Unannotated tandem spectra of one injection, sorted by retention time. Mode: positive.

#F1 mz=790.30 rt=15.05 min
228.81 = 1; 285.89 = 1; 337.07 = 1; 383.01 = 23; 383.86 = 1; 390.23 = 1; 408.02 = 2; 504.94 = 1
512.07 = 1; 530.11 = 18; 562.04 = 3; 626.95 = 1; 659.10 = 1; 677.01 = 1; 753.98 = 1; 772.32 = 3
790.17 = 100

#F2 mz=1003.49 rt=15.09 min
338.72 = 1; 364.83 = 2; 594.08 = 6; 595.05 = 10; 596.08 = 4; 725.45 = 1; 741.24 = 2; 742.32 = 4
743.30 = 9; 772.23 = 2; 773.21 = 6; 774.23 = 12; 871.37 = 1; 985.27 = 2; 986.29 = 55; 1003.31 = 100

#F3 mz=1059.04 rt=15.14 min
768.92 = 65; 969.46 = 100; 1040.43 = 25

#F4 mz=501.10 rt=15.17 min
229.77 = 66; 230.82 = 11; 273.10 = 10; 342.91 = 10; 349.97 = 21; 368.02 = 9; 380.81 = 10; 385.36 = 13
407.89 = 10; 425.55 = 9; 429.33 = 17; 444.78 = 9; 470.12 = 11; 473.12 = 36; 474.20 = 8; 475.68 = 8
481.57 = 23; 483.11 = 29; 483.83 = 20; 493.17 = 10; 498.75 = 14; 500.96 = 100

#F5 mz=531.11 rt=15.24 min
228.87 = 68; 229.90 = 8; 244.81 = 4; 273.87 = 5; 301.93 = 96; 302.89 = 12; 370.99 = 3; 374.97 = 2
375.95 = 100; 376.96 = 24; 398.91 = 14; 399.97 = 3; 512.06 = 16; 513.11 = 7; 530.94 = 2

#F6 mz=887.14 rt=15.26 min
336.95 = 5; 364.85 = 14; 480.04 = 41; 511.94 = 4; 528.29 = 2; 543.99 = 1; 562.00 = 4; 627.08 = 20
724.29 = 2; 744.08 = 5; 772.19 = 52; 790.26 = 1; 840.78 = 1; 869.22 = 3; 887.25 = 100

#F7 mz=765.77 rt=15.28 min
282.63 = 45; 500.30 = 33; 504.14 = 42; 506.04 = 70; 520.80 = 68; 521.42 = 26; 522.03 = 74; 522.83 = 20
536.60 = 35; 557.08 = 27; 591.42 = 30; 650.33 = 77; 651.10 = 24; 669.15 = 65; 690.67 = 19; 692.08 = 36
702.91 = 21; 721.20 = 69; 740.23 = 41; 747.06 = 100; 747.99 = 24; 756.67 = 26

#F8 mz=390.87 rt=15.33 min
112.57 = 4; 148.87 = 100; 166.62 = 60; 259.33 = 3; 260.41 = 14; 278.63 = 72; 299.48 = 2; 382.38 = 3
390.99 = 5

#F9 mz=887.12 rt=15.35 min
336.92 = 9; 364.91 = 16; 480.04 = 45; 512.14 = 4; 528.14 = 2; 562.09 = 2; 627.10 = 19; 744.21 = 6
772.18 = 65; 869.23 = 3; 887.25 = 100

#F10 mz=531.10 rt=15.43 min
228.87 = 60; 230.03 = 11; 244.84 = 2; 285.35 = 3; 301.94 = 77; 302.91 = 10; 371.89 = 3; 375.94 = 100
376.94 = 20; 398.94 = 8; 399.93 = 3; 432.85 = 2; 512.09 = 15; 512.92 = 3

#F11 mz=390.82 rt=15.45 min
112.51 = 3; 148.84 = 100; 165.96 = 4; 166.65 = 43; 180.71 = 3; 259.07 = 3; 260.32 = 23; 278.64 = 73
390.97 = 3

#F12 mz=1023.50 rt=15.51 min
500.61 = 1; 649.30 = 1; 763.24 = 47; 907.99 = 1; 909.46 = 2; 1005.32 = 5; 1006.37 = 48; 1023.36 = 100

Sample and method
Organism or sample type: Pseudomonas aeruginosa
Mass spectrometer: LCQ Advantage
Run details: strain: PA14; treatment: taurolithocholic acid (TLCA)
Data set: Biofilm inhibitor taurolithocholic acid alters colony morphology, specialized metabolism, and virulence of Pseudomonas aeruginosa
